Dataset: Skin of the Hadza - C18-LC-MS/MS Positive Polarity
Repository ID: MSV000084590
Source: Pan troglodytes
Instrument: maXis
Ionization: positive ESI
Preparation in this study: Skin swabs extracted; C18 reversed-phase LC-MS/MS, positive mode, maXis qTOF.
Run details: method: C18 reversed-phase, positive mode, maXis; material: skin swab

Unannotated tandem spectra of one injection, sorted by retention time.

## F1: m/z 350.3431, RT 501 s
ms2 <- data.frame(mz = c(99.076, 109.108, 147.119, 170.082, 185.082, 196.174, 204.111, 216.920, 223.161, 223.205, 271.073, 284.811, 285.792, 305.257, 308.327, 321.320, 323.351, 332.275, 333.327, 341.331, 348.297, 350.343),
  intensity = c(0.12, 0.13, 0.15, 0.15, 0.12, 0.17, 0.18, 0.14, 0.21, 0.26, 0.17, 0.12, 0.13, 0.14, 0.18, 0.14, 0.15, 0.12, 0.14, 0.22, 0.14, 1.00))

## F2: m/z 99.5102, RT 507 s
ms2 <- data.frame(mz = c(88.003, 99.511),
  intensity = c(0.90, 1.00))

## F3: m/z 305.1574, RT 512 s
ms2 <- data.frame(mz = c(163.106, 186.056, 218.900, 249.141, 258.005, 285.810, 293.246, 297.764, 298.911, 303.196, 305.158),
  intensity = c(0.11, 0.17, 0.15, 0.10, 0.28, 0.17, 0.02, 0.07, 0.11, 0.18, 1.00))

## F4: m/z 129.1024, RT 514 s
ms2 <- data.frame(mz = c(128.105, 128.991, 129.054, 129.102, 129.125, 129.147),
  intensity = c(0.11, 0.22, 0.16, 1.00, 0.13, 0.04))

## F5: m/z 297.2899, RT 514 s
ms2 <- data.frame(mz = c(85.098, 98.919, 125.130, 137.101, 143.995, 155.181, 161.039, 184.887, 184.906, 204.838, 212.120, 217.884, 226.146, 228.072, 233.898, 252.878, 257.252, 258.251, 275.255, 280.128, 280.245, 297.289),
  intensity = c(0.61, 0.35, 0.65, 0.37, 0.46, 0.56, 0.49, 0.41, 0.52, 0.45, 0.57, 0.61, 0.38, 0.58, 0.36, 0.50, 0.41, 0.39, 0.60, 0.40, 0.54, 1.00))

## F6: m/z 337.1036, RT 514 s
ms2 <- data.frame(mz = c(111.078, 139.012, 142.067, 156.087, 165.924, 190.001, 191.187, 195.113, 204.107, 226.208, 238.254, 240.274, 253.959, 254.099, 254.134, 278.922, 293.290, 303.303, 319.276, 321.265, 335.174, 337.105),
  intensity = c(0.21, 0.12, 0.25, 0.20, 0.16, 0.15, 0.13, 0.15, 0.15, 0.14, 0.22, 0.14, 0.13, 0.17, 0.14, 0.20, 0.18, 0.16, 0.15, 0.14, 0.25, 1.00))

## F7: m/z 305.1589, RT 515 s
ms2 <- data.frame(mz = c(83.026, 118.071, 154.054, 175.902, 182.067, 185.886, 205.109, 218.916, 249.135, 303.131, 303.176, 305.160),
  intensity = c(0.16, 0.20, 0.14, 0.18, 0.01, 0.10, 0.08, 0.10, 0.10, 0.02, 0.23, 1.00))

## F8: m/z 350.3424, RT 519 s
ms2 <- data.frame(mz = c(90.972, 110.104, 128.103, 142.119, 149.132, 154.163, 156.139, 163.155, 181.090, 213.202, 216.924, 225.886, 249.223, 263.138, 267.272, 304.121, 304.264, 321.307, 328.271, 330.717, 348.170, 350.342),
  intensity = c(0.09, 0.08, 0.12, 0.08, 0.10, 0.08, 0.12, 0.09, 0.09, 0.08, 0.08, 0.09, 0.11, 0.07, 0.10, 0.09, 0.08, 0.15, 0.09, 0.08, 0.08, 1.00))

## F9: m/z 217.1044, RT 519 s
ms2 <- data.frame(mz = c(90.978, 124.089, 145.073, 158.964, 159.115, 176.081, 183.112, 200.077, 207.107, 217.104),
  intensity = c(0.12, 0.10, 0.17, 0.16, 0.14, 0.10, 0.14, 0.09, 0.14, 1.00))

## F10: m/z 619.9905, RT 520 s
ms2 <- data.frame(mz = c(81.029, 113.133, 127.151, 200.958, 211.241, 250.276, 253.292, 254.100, 268.822, 281.278, 312.770, 345.238, 359.219, 399.330, 408.312, 430.302, 505.334, 540.018, 610.513, 611.483, 611.975, 612.492),
  intensity = c(0.80, 0.64, 0.75, 0.84, 0.63, 0.62, 0.73, 0.63, 0.69, 0.63, 0.65, 0.61, 0.67, 0.86, 0.62, 0.76, 0.62, 0.81, 0.93, 0.62, 0.70, 1.00))

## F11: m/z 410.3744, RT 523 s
ms2 <- data.frame(mz = c(98.104, 153.165, 167.146, 188.921, 189.019, 222.997, 224.082, 225.235, 226.080, 242.239, 245.175, 248.189, 264.239, 265.258, 280.267, 281.135, 282.266, 297.206, 338.342, 376.321, 377.318, 410.377),
  intensity = c(0.14, 0.15, 0.15, 0.19, 0.17, 0.16, 0.16, 0.20, 0.15, 0.17, 0.21, 0.15, 0.15, 0.18, 0.15, 0.16, 0.14, 0.18, 0.31, 0.20, 0.23, 1.00))

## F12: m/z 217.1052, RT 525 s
ms2 <- data.frame(mz = c(151.937, 175.091, 175.120, 215.079, 217.104),
  intensity = c(0.18, 0.38, 0.16, 0.14, 1.00))

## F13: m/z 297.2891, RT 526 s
ms2 <- data.frame(mz = c(170.185, 184.892, 184.922, 185.168, 185.899, 219.204, 227.961, 230.116, 237.267, 242.106, 252.880, 253.162, 253.225, 253.881, 256.182, 256.272, 295.276, 297.291),
  intensity = c(0.22, 0.40, 0.23, 0.35, 0.26, 0.31, 0.24, 0.19, 0.43, 0.35, 0.33, 0.32, 0.15, 0.14, 0.29, 0.23, 0.44, 1.00))

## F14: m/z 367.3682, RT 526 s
ms2 <- data.frame(mz = c(101.068, 124.031, 129.104, 158.972, 207.210, 227.122, 233.032, 242.208, 242.923, 243.137, 252.877, 259.138, 300.981, 307.267, 316.303, 321.295, 332.259, 350.328, 350.349, 365.132, 365.348, 367.370),
  intensity = c(0.24, 0.23, 0.16, 0.20, 0.16, 0.20, 0.30, 0.21, 0.17, 0.25, 0.23, 0.22, 0.17, 0.27, 0.26, 0.23, 0.27, 0.19, 0.24, 0.17, 0.17, 1.00))

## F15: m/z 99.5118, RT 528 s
ms2 <- data.frame(mz = c(89.343),
  intensity = c(1.00))

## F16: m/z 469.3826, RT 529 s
ms2 <- data.frame(mz = c(102.062, 140.107, 158.967, 168.093, 184.893, 239.145, 255.976, 266.168, 284.810, 286.208, 302.103, 302.836, 305.190, 364.248, 384.785, 386.694, 425.150, 446.230, 467.245, 467.286, 467.378, 469.384),
  intensity = c(0.22, 0.13, 0.17, 0.18, 0.24, 0.18, 0.14, 0.18, 0.13, 0.18, 0.13, 0.16, 0.15, 0.15, 0.12, 0.13, 0.11, 0.15, 0.30, 0.19, 0.17, 1.00))

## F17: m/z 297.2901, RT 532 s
ms2 <- data.frame(mz = c(80.954, 90.974, 138.032, 171.151, 184.890, 198.217, 201.850, 210.101, 229.164, 236.126, 238.174, 239.025, 252.885, 264.096, 278.189, 281.218, 281.828, 295.293, 297.289),
  intensity = c(0.24, 0.17, 0.14, 0.27, 0.26, 0.29, 0.20, 0.25, 0.23, 0.17, 0.31, 0.18, 0.21, 0.16, 0.18, 0.24, 0.06, 0.18, 1.00))

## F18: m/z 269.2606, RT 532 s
ms2 <- data.frame(mz = c(107.974, 111.114, 124.047, 132.994, 135.000, 156.079, 163.099, 165.162, 172.094, 176.081, 186.105, 188.091, 200.879, 210.999, 217.122, 220.123, 230.080, 232.095, 236.151, 238.162, 238.841, 269.261),
  intensity = c(0.12, 0.17, 0.15, 0.22, 0.21, 0.17, 0.19, 0.25, 0.25, 0.28, 0.20, 0.18, 0.21, 0.18, 0.19, 0.24, 0.17, 0.16, 0.29, 0.19, 0.21, 1.00))

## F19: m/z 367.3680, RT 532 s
ms2 <- data.frame(mz = c(175.130, 182.150, 194.193, 198.068, 198.937, 209.160, 211.175, 224.201, 240.265, 251.028, 256.233, 267.217, 282.266, 306.891, 320.265, 337.291, 347.395, 349.890, 351.368, 365.144, 365.348, 367.373),
  intensity = c(0.27, 0.26, 0.41, 0.27, 0.28, 0.27, 0.32, 0.30, 0.31, 0.27, 0.31, 0.26, 0.27, 0.34, 0.35, 0.39, 0.30, 0.28, 0.45, 0.56, 0.54, 1.00))

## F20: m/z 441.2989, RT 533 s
ms2 <- data.frame(mz = c(90.976, 160.925, 205.132, 219.178, 233.071, 246.123, 257.094, 266.207, 307.146, 344.382, 363.335, 376.315, 389.707, 390.206, 393.381, 394.309, 396.285, 405.336, 408.167, 427.207, 439.349, 441.300),
  intensity = c(0.28, 0.25, 0.23, 0.25, 0.28, 0.22, 0.24, 0.26, 0.25, 0.22, 0.26, 0.24, 0.24, 0.30, 0.28, 0.32, 0.23, 0.22, 0.27, 0.22, 0.28, 1.00))

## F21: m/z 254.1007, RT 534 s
ms2 <- data.frame(mz = c(87.039, 114.953, 127.941, 131.068, 153.130, 172.095, 184.890, 194.079, 199.111, 213.940, 219.060, 225.196, 239.151, 254.099),
  intensity = c(0.34, 0.28, 0.04, 0.44, 0.31, 0.70, 0.34, 0.35, 0.34, 0.41, 0.18, 0.26, 1.00, 0.73))

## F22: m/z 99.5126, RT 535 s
ms2 <- data.frame(mz = c(84.939, 88.002, 89.003, 97.008),
  intensity = c(0.61, 0.97, 0.89, 1.00))

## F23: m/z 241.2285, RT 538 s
ms2 <- data.frame(mz = c(118.926, 134.901, 155.055, 158.088, 175.045, 186.095, 195.114, 198.111, 199.218, 201.257, 241.225),
  intensity = c(0.02, 0.18, 0.17, 0.14, 0.14, 0.15, 0.14, 0.17, 0.15, 0.05, 1.00))

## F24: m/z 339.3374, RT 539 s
ms2 <- data.frame(mz = c(126.099, 156.826, 166.061, 183.150, 184.885, 185.166, 197.230, 215.129, 239.105, 253.178, 255.954, 265.255, 267.233, 268.943, 272.860, 293.257, 295.881, 297.196, 322.308, 337.099, 337.320, 339.339),
  intensity = c(0.21, 0.15, 0.23, 0.16, 0.18, 0.15, 0.13, 0.15, 0.19, 0.12, 0.18, 0.20, 0.20, 0.19, 0.15, 0.16, 0.18, 0.14, 0.17, 0.40, 0.19, 1.00))

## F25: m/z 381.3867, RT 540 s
ms2 <- data.frame(mz = c(111.112, 143.121, 158.999, 165.106, 181.095, 197.110, 211.227, 245.132, 282.276, 320.326, 321.314, 336.362, 337.368, 338.338, 338.365, 340.255, 348.282, 379.188, 379.217, 379.290, 379.701, 381.385),
  intensity = c(0.17, 0.16, 0.28, 0.21, 0.16, 0.15, 0.18, 0.28, 0.18, 0.32, 0.21, 0.18, 0.15, 0.16, 0.27, 0.17, 0.22, 0.25, 0.16, 0.16, 0.15, 1.00))

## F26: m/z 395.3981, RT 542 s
ms2 <- data.frame(mz = c(93.068, 98.106, 116.972, 120.988, 121.100, 142.955, 149.100, 151.149, 158.862, 171.107, 172.097, 175.104, 266.146, 282.126, 329.244, 349.337, 350.355, 354.304, 378.339, 393.317, 393.387, 395.393),
  intensity = c(0.56, 0.49, 0.63, 0.42, 0.42, 0.46, 0.65, 0.98, 0.46, 0.57, 0.55, 0.57, 0.51, 0.47, 0.46, 0.46, 0.49, 0.50, 0.84, 0.50, 0.64, 1.00))

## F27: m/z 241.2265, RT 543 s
ms2 <- data.frame(mz = c(82.941, 106.894, 106.956, 118.941, 130.974, 142.157, 144.100, 158.961, 169.061, 183.040, 198.066, 205.122, 206.095, 210.058, 216.229, 223.115, 224.138, 225.124, 241.224),
  intensity = c(0.21, 0.48, 0.28, 0.04, 0.62, 0.19, 0.26, 0.44, 0.37, 0.36, 0.29, 0.38, 0.26, 0.46, 0.38, 0.29, 0.29, 0.36, 1.00))

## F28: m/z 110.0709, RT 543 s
ms2 <- data.frame(mz = c(88.002, 98.961, 106.016, 110.070),
  intensity = c(0.40, 0.30, 0.49, 1.00))

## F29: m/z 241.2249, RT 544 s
ms2 <- data.frame(mz = c(80.946, 113.132, 114.956, 129.101, 184.880, 198.101, 198.221, 226.105, 228.035, 241.224),
  intensity = c(0.36, 0.37, 0.40, 0.28, 0.34, 0.45, 0.34, 0.50, 0.42, 1.00))

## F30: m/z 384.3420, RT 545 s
ms2 <- data.frame(mz = c(97.098, 111.080, 111.122, 135.117, 142.118, 184.165, 202.091, 226.216, 254.107, 258.132, 296.327, 299.890, 321.302, 322.323, 338.187, 338.340, 339.343, 340.343, 345.287, 370.197, 382.220, 382.360),
  intensity = c(0.26, 0.21, 0.31, 0.19, 0.28, 0.27, 0.21, 0.19, 0.19, 0.24, 0.19, 0.24, 0.24, 0.20, 0.18, 1.00, 0.29, 0.17, 0.24, 0.18, 0.25, 0.17))

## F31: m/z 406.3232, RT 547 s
ms2 <- data.frame(mz = c(95.082, 117.090, 175.106, 203.117, 219.127, 221.073, 236.110, 237.015, 270.980, 293.184, 303.115, 313.103, 336.165, 337.227, 345.307, 347.323, 360.321, 361.317, 364.388, 391.342, 404.337, 406.321),
  intensity = c(0.12, 0.16, 0.15, 0.15, 0.19, 0.18, 0.18, 0.17, 0.14, 0.14, 0.13, 0.21, 0.21, 0.16, 0.13, 0.15, 0.29, 0.14, 0.15, 0.17, 0.15, 1.00))

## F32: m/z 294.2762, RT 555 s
ms2 <- data.frame(mz = c(90.974, 111.120, 121.101, 136.069, 158.964, 168.177, 170.197, 171.106, 183.184, 193.107, 210.002, 226.952, 245.273, 265.246, 266.254, 266.286, 277.179, 292.152, 294.280),
  intensity = c(0.22, 0.22, 0.30, 0.24, 0.34, 0.17, 0.24, 0.21, 0.08, 0.27, 0.07, 1.00, 0.10, 0.11, 0.03, 0.21, 0.25, 0.22, 0.78))

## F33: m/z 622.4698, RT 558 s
ms2 <- data.frame(mz = c(97.106, 158.965, 169.194, 188.918, 200.957, 211.120, 215.122, 219.177, 226.951, 277.228, 280.841, 312.265, 341.789, 341.822, 370.313, 480.186, 497.390, 595.329, 608.519, 611.500, 620.468, 622.469),
  intensity = c(0.07, 0.06, 0.06, 0.06, 0.07, 0.06, 0.06, 0.06, 0.15, 0.07, 0.06, 0.06, 0.06, 0.08, 0.06, 0.06, 0.07, 0.08, 0.06, 0.09, 0.07, 1.00))

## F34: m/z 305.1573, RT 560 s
ms2 <- data.frame(mz = c(80.950, 129.102, 135.116, 139.083, 184.966, 199.148, 221.083, 234.200, 238.178, 238.900, 245.179, 258.140, 272.138, 274.119, 303.154, 305.157),
  intensity = c(0.09, 0.12, 0.08, 0.06, 0.05, 0.06, 0.09, 0.04, 0.07, 0.08, 0.09, 0.08, 0.09, 0.07, 0.08, 1.00))

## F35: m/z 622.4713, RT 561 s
ms2 <- data.frame(mz = c(101.098, 117.093, 139.161, 155.179, 169.196, 216.935, 267.176, 311.331, 312.262, 312.768, 320.259, 339.241, 341.283, 369.376, 370.382, 388.312, 440.004, 580.252, 611.471, 619.040, 620.009, 622.475),
  intensity = c(0.08, 0.08, 0.08, 0.08, 0.09, 0.07, 0.08, 0.13, 0.08, 0.09, 0.07, 0.09, 0.08, 0.08, 0.08, 0.09, 0.10, 0.07, 0.14, 0.08, 0.12, 1.00))

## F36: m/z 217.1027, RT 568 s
ms2 <- data.frame(mz = c(80.948, 82.940, 90.976, 101.062, 101.082, 107.967, 121.073, 135.928, 148.934, 148.987, 170.080, 173.062, 174.837, 175.103, 189.111, 217.104),
  intensity = c(0.12, 0.12, 0.26, 0.11, 0.04, 0.16, 0.15, 0.08, 0.10, 0.17, 0.13, 0.04, 0.17, 0.12, 0.14, 1.00))

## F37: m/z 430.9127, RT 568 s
ms2 <- data.frame(mz = c(136.023, 158.966, 198.062, 208.111, 224.069, 226.949, 227.996, 228.955, 257.022, 259.139, 260.928, 285.994, 362.940, 387.235, 387.290, 401.201, 415.252, 428.211, 428.294, 428.750, 429.129, 429.299),
  intensity = c(0.21, 0.80, 0.20, 0.24, 0.47, 0.79, 0.21, 0.28, 0.28, 0.22, 0.21, 0.32, 0.28, 0.24, 0.22, 0.24, 0.27, 0.30, 0.22, 0.22, 0.26, 1.00))

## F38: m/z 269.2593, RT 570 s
ms2 <- data.frame(mz = c(104.996, 124.065, 132.990, 135.002, 139.069, 168.169, 175.097, 196.171, 209.230, 210.025, 210.074, 225.030, 227.252, 228.882, 232.991, 245.011, 250.186, 251.149, 252.168, 269.259),
  intensity = c(0.32, 0.03, 0.17, 0.31, 0.03, 0.26, 0.22, 0.17, 0.22, 0.20, 0.20, 0.17, 0.23, 0.18, 0.17, 0.23, 0.22, 0.10, 0.16, 1.00))

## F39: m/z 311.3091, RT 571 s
ms2 <- data.frame(mz = c(90.981, 95.861, 97.105, 107.967, 111.115, 156.141, 158.195, 177.048, 201.116, 226.214, 239.154, 243.096, 255.908, 267.145, 267.288, 268.293, 269.245, 285.821, 295.180, 307.863, 309.288),
  intensity = c(0.83, 0.08, 0.77, 0.63, 0.62, 1.00, 0.72, 0.85, 0.40, 0.88, 0.75, 0.72, 0.95, 0.63, 0.93, 0.60, 0.80, 0.08, 0.87, 0.58, 0.57))

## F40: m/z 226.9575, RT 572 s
ms2 <- data.frame(mz = c(90.979, 91.007, 91.887, 142.999, 144.006, 158.969, 159.975, 161.020, 161.974, 163.985, 176.986, 184.108, 184.993, 191.140, 202.106, 204.999),
  intensity = c(1.00, 0.14, 0.13, 0.08, 0.07, 0.51, 0.13, 0.10, 0.16, 0.08, 0.11, 0.05, 0.13, 0.13, 0.14, 0.09))

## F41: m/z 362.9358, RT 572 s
ms2 <- data.frame(mz = c(90.979, 106.037, 129.109, 149.135, 158.969, 159.008, 163.085, 175.108, 205.150, 219.183, 225.117, 226.960, 248.116, 295.092, 297.076, 303.138, 315.950, 321.309, 322.169, 322.340, 347.326, 361.154),
  intensity = c(0.67, 0.18, 0.16, 0.22, 0.45, 0.24, 0.20, 0.18, 0.25, 0.24, 0.25, 0.95, 0.20, 0.17, 0.21, 0.18, 0.16, 0.22, 0.25, 0.24, 0.20, 1.00))

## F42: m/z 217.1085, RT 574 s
ms2 <- data.frame(mz = c(80.950, 90.980, 148.002, 161.021, 163.147, 175.080, 176.118, 176.972, 195.995, 199.830, 214.115, 217.109),
  intensity = c(0.40, 0.19, 0.15, 0.05, 0.18, 0.14, 0.14, 0.19, 0.15, 0.02, 0.08, 1.00))

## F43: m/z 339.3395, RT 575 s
ms2 <- data.frame(mz = c(79.996, 97.100, 114.091, 115.119, 121.109, 125.135, 143.122, 154.070, 174.017, 184.985, 187.095, 198.164, 210.062, 211.034, 241.062, 241.269, 270.975, 321.320, 337.101, 337.328, 337.401, 339.340),
  intensity = c(0.11, 0.18, 0.17, 0.13, 0.23, 0.23, 0.17, 0.18, 0.25, 0.16, 0.14, 0.11, 0.15, 0.17, 0.23, 0.16, 0.19, 0.21, 0.14, 0.16, 0.06, 1.00))

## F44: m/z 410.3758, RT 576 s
ms2 <- data.frame(mz = c(90.978, 107.090, 129.109, 158.965, 163.146, 170.152, 218.925, 233.194, 243.945, 254.249, 296.088, 300.204, 341.287, 348.329, 349.338, 350.351, 358.307, 367.341, 376.328, 377.325, 408.173, 410.377),
  intensity = c(0.42, 0.22, 0.27, 0.21, 0.22, 0.18, 0.20, 0.24, 0.22, 0.20, 0.26, 0.20, 0.20, 0.26, 0.19, 0.21, 0.19, 0.21, 0.55, 0.44, 0.26, 1.00))

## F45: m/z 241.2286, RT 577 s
ms2 <- data.frame(mz = c(85.114, 93.074, 97.101, 129.100, 157.138, 158.076, 158.962, 174.012, 174.952, 178.125, 184.885, 201.111, 202.153, 241.226),
  intensity = c(0.17, 0.14, 0.13, 0.17, 0.18, 0.17, 0.09, 0.18, 0.15, 0.28, 0.17, 0.14, 0.20, 1.00))

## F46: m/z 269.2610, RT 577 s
ms2 <- data.frame(mz = c(104.994, 132.988, 135.002, 155.054, 157.138, 167.086, 172.105, 181.122, 195.081, 208.102, 209.979, 210.088, 210.994, 223.114, 224.991, 226.138, 226.252, 227.270, 245.142, 252.136, 252.231, 269.261),
  intensity = c(0.11, 0.15, 0.12, 0.12, 0.03, 0.12, 0.10, 0.10, 0.04, 0.15, 0.08, 0.17, 0.15, 0.03, 0.14, 0.14, 0.10, 0.10, 0.18, 0.10, 0.14, 1.00))

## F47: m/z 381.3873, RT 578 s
ms2 <- data.frame(mz = c(95.084, 97.068, 116.075, 121.100, 143.117, 157.197, 171.136, 175.144, 190.046, 199.966, 213.195, 226.956, 243.939, 253.109, 274.706, 278.283, 311.293, 320.295, 338.333, 350.279, 351.269, 364.326),
  intensity = c(1.00, 0.41, 0.48, 0.49, 0.39, 0.43, 0.83, 0.45, 0.47, 0.37, 0.40, 0.59, 0.38, 0.37, 0.42, 0.47, 0.49, 0.39, 0.43, 0.41, 0.37, 0.44))

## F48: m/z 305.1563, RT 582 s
ms2 <- data.frame(mz = c(90.974, 113.061, 134.090, 180.026, 190.076, 202.136, 219.119, 231.109, 239.087, 247.144, 249.139, 259.891, 297.903, 303.140, 305.159),
  intensity = c(0.08, 0.10, 0.03, 0.08, 0.06, 0.04, 0.04, 0.05, 0.08, 0.05, 0.06, 0.02, 0.06, 0.07, 1.00))

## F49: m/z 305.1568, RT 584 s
ms2 <- data.frame(mz = c(129.102, 158.964, 165.937, 190.857, 205.827, 214.793, 238.911, 247.112, 296.055, 303.143, 305.158),
  intensity = c(0.09, 0.08, 0.02, 0.04, 0.07, 0.01, 0.09, 0.08, 0.04, 0.17, 1.00))

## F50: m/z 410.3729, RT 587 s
ms2 <- data.frame(mz = c(125.134, 136.908, 158.968, 186.960, 205.034, 216.923, 245.090, 273.072, 285.165, 292.268, 303.306, 313.283, 321.322, 348.329, 358.314, 364.361, 367.365, 376.318, 381.243, 393.352, 408.311, 410.376),
  intensity = c(0.18, 0.27, 0.19, 0.19, 0.23, 0.29, 0.31, 0.23, 0.19, 0.23, 0.20, 0.21, 0.45, 0.46, 0.19, 0.24, 0.23, 0.28, 0.19, 0.30, 0.19, 1.00))

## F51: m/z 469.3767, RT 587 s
ms2 <- data.frame(mz = c(133.085, 167.915, 168.183, 196.081, 200.955, 224.081, 272.767, 287.175, 288.185, 307.190, 336.920, 350.354, 412.257, 439.264, 450.397, 451.353, 464.540, 466.221, 466.303, 467.242, 467.366, 469.376),
  intensity = c(0.51, 0.46, 0.62, 0.56, 1.00, 0.60, 0.54, 0.58, 0.64, 0.45, 0.50, 0.56, 0.45, 0.65, 0.51, 0.67, 0.51, 0.48, 0.64, 0.61, 0.95, 0.94))

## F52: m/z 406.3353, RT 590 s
ms2 <- data.frame(mz = c(99.083, 101.072, 107.069, 135.007, 158.971, 164.106, 212.043, 227.041, 250.188, 268.969, 272.942, 318.877, 339.050, 363.343, 367.192, 370.832, 375.329, 381.160, 392.366, 393.347, 404.358, 406.339),
  intensity = c(0.30, 0.22, 0.32, 0.27, 0.34, 0.31, 0.29, 0.27, 0.38, 0.30, 0.32, 0.18, 0.20, 0.25, 0.16, 0.26, 0.27, 0.41, 0.21, 0.29, 0.29, 1.00))

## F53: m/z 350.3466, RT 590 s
ms2 <- data.frame(mz = c(95.087, 97.106, 100.081, 109.103, 111.122, 114.091, 121.101, 141.130, 149.136, 151.996, 158.977, 165.170, 171.162, 231.135, 237.231, 259.244, 280.966, 315.188, 319.161, 322.352, 333.320, 350.347),
  intensity = c(0.11, 0.07, 0.08, 0.07, 0.08, 0.07, 0.06, 0.08, 0.06, 0.06, 0.08, 0.08, 0.07, 0.06, 0.06, 0.07, 0.06, 0.08, 0.08, 0.06, 0.08, 1.00))

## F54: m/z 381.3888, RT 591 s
ms2 <- data.frame(mz = c(90.978, 107.968, 109.105, 120.986, 127.146, 156.127, 158.964, 171.152, 174.936, 226.959, 227.206, 243.938, 275.276, 312.006, 313.148, 338.348, 348.287, 363.340, 379.209, 379.304, 379.375, 381.392),
  intensity = c(0.32, 0.25, 0.31, 0.27, 0.28, 0.30, 0.35, 0.27, 0.25, 0.31, 0.25, 0.42, 0.35, 0.30, 0.31, 0.37, 0.26, 0.31, 0.28, 0.30, 0.52, 1.00))

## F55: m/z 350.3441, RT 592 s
ms2 <- data.frame(mz = c(125.097, 136.124, 143.122, 149.140, 156.090, 166.120, 170.155, 179.180, 189.083, 207.150, 209.187, 224.080, 226.963, 240.236, 265.255, 283.099, 295.141, 308.333, 321.319, 322.325, 329.115, 350.345),
  intensity = c(0.08, 0.07, 0.09, 0.08, 0.10, 0.09, 0.08, 0.08, 0.08, 0.10, 0.08, 0.09, 0.08, 0.07, 0.08, 0.07, 0.07, 0.07, 0.12, 0.07, 0.07, 1.00))

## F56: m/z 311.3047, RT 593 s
ms2 <- data.frame(mz = c(98.956, 107.963, 110.058, 125.093, 129.101, 176.986, 184.878, 209.119, 213.895, 242.847, 265.133, 268.301, 282.258, 294.233, 294.274, 295.209, 309.289, 311.306),
  intensity = c(0.02, 0.21, 0.25, 0.21, 0.22, 0.15, 0.09, 0.16, 0.05, 0.21, 0.19, 0.20, 0.22, 0.19, 0.10, 0.20, 0.38, 1.00))

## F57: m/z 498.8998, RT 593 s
ms2 <- data.frame(mz = c(86.110, 90.973, 99.059, 105.967, 158.964, 158.986, 159.967, 181.072, 186.113, 212.076, 216.921, 219.170, 226.950, 254.094, 294.934, 296.105, 308.068, 362.926, 363.923, 365.153, 383.310, 387.236),
  intensity = c(0.22, 0.16, 0.16, 0.17, 0.44, 0.21, 0.20, 0.16, 0.17, 0.15, 0.25, 0.23, 1.00, 0.16, 0.25, 0.15, 0.15, 0.46, 0.18, 0.17, 0.20, 0.18))

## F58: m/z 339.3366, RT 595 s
ms2 <- data.frame(mz = c(99.081, 113.133, 135.007, 142.940, 185.165, 213.207, 224.084, 233.083, 240.271, 255.240, 272.041, 278.284, 279.071, 296.338, 321.315, 322.260, 322.328, 330.394, 337.110, 337.326, 337.804, 339.337),
  intensity = c(0.20, 0.16, 0.30, 0.18, 0.16, 0.18, 0.16, 0.13, 0.18, 0.19, 0.17, 0.12, 0.13, 0.13, 0.15, 0.13, 0.23, 0.17, 0.14, 0.13, 0.12, 1.00))

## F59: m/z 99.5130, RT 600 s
ms2 <- data.frame(mz = c(78.999, 79.019, 83.998, 87.006, 88.003, 88.023, 89.001, 96.013, 97.010, 97.028, 98.008),
  intensity = c(0.10, 0.24, 0.23, 0.59, 0.43, 0.51, 0.47, 0.13, 1.00, 0.37, 0.34))

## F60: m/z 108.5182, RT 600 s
ms2 <- data.frame(mz = c(86.007, 86.029, 87.006, 89.062, 90.944, 95.012, 96.009, 97.975, 98.014, 99.020, 99.125, 100.014, 100.945, 107.018),
  intensity = c(0.19, 0.21, 1.00, 0.19, 0.14, 0.27, 0.23, 0.10, 1.00, 0.06, 0.09, 0.25, 0.09, 0.20))
